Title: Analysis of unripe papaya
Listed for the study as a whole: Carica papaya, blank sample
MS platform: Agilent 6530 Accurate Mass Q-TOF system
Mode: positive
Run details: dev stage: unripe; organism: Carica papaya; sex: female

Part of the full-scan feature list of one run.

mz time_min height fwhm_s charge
99.042 1.96 1.8e3 3 -
246.097 1.96 1.6e3 6 -
225.088 1.96 1.2e3 2 -
513.030 1.96 2.2e3 6 -
262.100 1.96 1.4e3 2 -
290.082 1.96 1.2e3 2 -
208.037 1.97 2.0e3 5 -
121.138 1.97 1.5e3 13 -
185.070 1.97 1.2e3 3 -
529.094 1.97 1.9e3 5 -
98.059 1.97 1.6e3 11 -
73.029 1.97 1.4e3 7 -
694.141 1.97 1.2e3 9 -
128.069 1.97 1.9e3 2 -
235.095 1.97 1.6e3 10 -
126.950 1.98 1.5e3 2 -
593.193 1.98 1.3e3 4 -
114.054 1.98 1.2e3 8 -
267.255 1.98 2.1e3 5 -
299.063 1.98 1.6e3 4 -
328.105 1.98 1.4e3 6 -
155.974 1.99 2.5e3 11 -
128.957 1.99 1.6e3 1 -
326.114 1.99 1.7e3 7 -
298.564 1.99 1.6e3 4 -
462.181 1.99 1.6e3 5 -
410.049 2.00 2.0e3 6 -
176.091 2.00 1.7e3 3 -
379.087 2.00 1.5e3 4 -
198.969 2.00 1.5e3 4 -
432.170 2.00 1.5e3 5 -
324.016 2.00 1.4e3 2 -
276.002 2.00 2.5e3 4 -
277.002 2.00 2.1e3 2 -
189.086 2.00 2.0e3 2 -
128.067 2.00 1.7e3 4 -
109.028 2.00 2.4e3 7 -
118.085 2.00 2.4e3 6 -
100.075 2.00 1.5e3 5 -
592.993 2.00 1.5e3 4 -
415.052 2.01 3.0e3 6 -
739.159 2.01 2.3e3 6 -
276.999 2.01 2.3e3 5 -
279.144 2.01 2.3e3 2 -
99.043 2.01 2.6e3 6 -
577.104 2.01 2.0e3 6 -
88.040 2.01 1.5e3 2 -
355.031 2.01 1.4e3 6 -
186.075 2.01 1.3e3 9 -
401.033 2.01 1.3e3 3 -
117.098 2.02 1.9e3 4 -
371.078 2.02 1.7e3 5 -
182.979 2.02 1.7e3 4 -
225.013 2.02 1.7e3 4 -
203.050 2.02 1.5e3 3 -
69.034 2.02 3.1e3 7 -
397.041 2.02 2.7e3 8 -
198.967 2.02 1.9e3 2 -
200.022 2.02 1.5e3 4 -
837.135 2.02 2.8e3 5 -
307.100 2.02 1.9e3 6 -
115.040 2.02 1.7e3 2 -
275.008 2.02 1.6e3 4 -
392.041 2.02 1.3e3 3 -
307.012 2.02 1.2e3 3 -
289.561 2.03 1.8e3 2 -
959.965 2.03 1.5e3 15 -
187.108 2.03 1.3e3 3 -
279.150 2.03 2.8e3 4 -
458.185 2.03 1.3e3 3 -
542.145 2.04 1.3e3 3 -
139.966 2.04 1.3e3 2 -
396.034 2.04 2.6e3 6 -
161.093 2.04 2.9e3 6 -
443.048 2.04 1.6e3 3 -
260.107 2.05 1.4e3 2 -
157.998 2.07 2.6e3 2 -
162.078 2.07 1.3e3 2 -
231.991 2.07 1.4e3 2 -
130.969 2.08 2.4e3 5 -
231.989 2.09 1.6e3 8 -
156.974 2.09 1.4e3 5 -
133.093 2.09 3.0e3 1 -
115.087 2.10 1.9e3 4 -
294.172 2.11 2.7e3 2 -
320.152 2.11 1.6e3 4 -
339.164 2.12 2.8e3 9 -
157.096 2.12 2.3e3 6 -
114.054 2.12 1.2e3 10 -
231.992 2.12 1.5e3 2 -
267.124 2.12 1.3e3 3 -
158.081 2.12 2.4e3 7 -
71.069 2.12 1.6e3 4 -
279.127 2.12 1.2e3 2 -
275.158 2.13 1.7e3 8 -
350.211 2.13 1.6e3 4 -
115.090 2.13 2.4e3 4 -
301.139 2.13 2.4e3 9 -
295.113 2.13 2.0e3 15 -
305.217 2.13 1.2e3 2 -
133.093 2.14 2.2e3 2 -
114.977 2.14 1.7e3 2 -
172.974 2.14 1.2e3 3 -
109.945 2.15 1.7e3 19 -
348.070 2.16 2.2e3 9 -
99.927 2.16 2.0e3 22 -
154.971 2.16 1.9e3 3 -
139.965 2.16 1.7e3 6 -
159.969 2.16 1.3e3 8 -
156.971 2.17 1.4e3 1 -
129.055 2.17 1.8e3 5 -
161.058 2.17 1.4e3 3 -
112.958 2.18 1.9e3 10 -
301.141 2.18 1.7e3 2 -
193.071 2.19 1.8e3 8 -
189.122 2.19 1.6e3 4 -
348.074 2.19 1.5e3 4 -
445.185 2.19 1.4e3 3 -
307.148 2.20 1.3e3 7 -
175.018 2.21 1.3e3 7 -
161.055 2.21 1.9e3 3 -
147.069 2.21 1.8e3 8 -
189.033 2.21 1.3e3 2 -
112.961 2.22 1.7e3 2 -
109.032 2.22 2.7e3 4 -
203.112 2.22 1.4e3 6 -
59.051 2.22 1.3e3 7 -
261.070 2.22 1.6e3 4 -
70.958 2.22 1.6e3 23 -
242.088 2.23 1.3e3 2 -
130.004 2.23 1.2e3 2 -
128.071 2.23 1.5e3 7 -
143.035 2.23 1.3e3 14 -
112.957 2.24 2.2e3 1 -
271.084 2.24 1.5e3 4 -
100.936 2.24 1.4e3 3 -
139.970 2.24 1.3e3 3 -
154.996 2.24 1.3e3 6 -
143.962 2.24 1.2e3 2 -
156.971 2.25 1.6e3 8 -
175.016 2.25 1.3e3 12 -
232.980 2.26 1.6e3 10 -
102.013 2.26 1.5e3 19 -
112.959 2.26 1.8e3 4 -
124.962 2.26 1.6e3 25 -
89.940 2.26 1.2e3 16 -
205.117 2.26 1.9e3 3 -
159.970 2.27 1.5e3 12 -
200.000 2.28 2.3e3 21 -
167.091 2.28 1.9e3 6 -
77.502 2.28 1.2e3 17 -
157.966 2.28 2.7e3 14 -
131.929 2.29 1.3e3 4 -
186.962 2.29 1.8e3 4 -
114.981 2.30 1.8e3 20 -
121.138 2.30 1.4e3 16 -
125.966 2.30 1.3e3 13 -
154.971 2.30 2.2e3 4 -
300.129 2.30 1.4e3 4 -
129.969 2.30 1.3e3 19 -
143.032 2.30 1.3e3 2 -
111.983 2.31 2.0e3 28 -
158.041 2.31 1.9e3 2 -
100.937 2.31 1.8e3 4 -
116.976 2.31 1.6e3 20 -
959.966 2.31 1.5e3 5 -
146.117 2.32 1.4e3 3 -
131.932 2.32 1.2e3 2 -
157.966 2.33 2.5e3 6 -
112.956 2.33 2.1e3 4 -
175.069 2.33 2.4e3 2 -
117.936 2.33 1.8e3 19 -
231.134 2.33 1.4e3 6 -
232.980 2.33 1.2e3 7 -
177.038 2.34 1.6e3 3 -
137.964 2.34 1.3e3 19 -
142.963 2.34 2.3e3 15 -
154.998 2.34 1.3e3 3 -
176.092 2.35 2.9e3 5 -
246.148 2.35 1.3e3 2 -
143.960 2.35 1.7e3 10 -
216.122 2.36 1.9e3 10 -
112.958 2.36 1.8e3 4 -
184.985 2.36 1.3e3 10 -
99.968 2.37 1.2e3 10 -
959.964 2.39 1.9e3 20 -
250.128 2.39 1.6e3 6 -
186.968 2.39 1.2e3 2 -
100.934 2.39 1.6e3 5 -
130.049 2.39 1.8e3 10 -
280.272 2.39 1.3e3 4 -
261.104 2.40 1.2e3 2 -
281.141 2.41 3.1e3 6 -
148.062 2.41 2.2e3 6 -
261.100 2.41 1.3e3 1 -
154.966 2.42 1.6e3 6 -
116.974 2.42 1.2e3 2 -
238.090 2.42 1.4e3 5 -
106.050 2.42 1.4e3 7 -
243.061 2.43 1.7e3 4 -
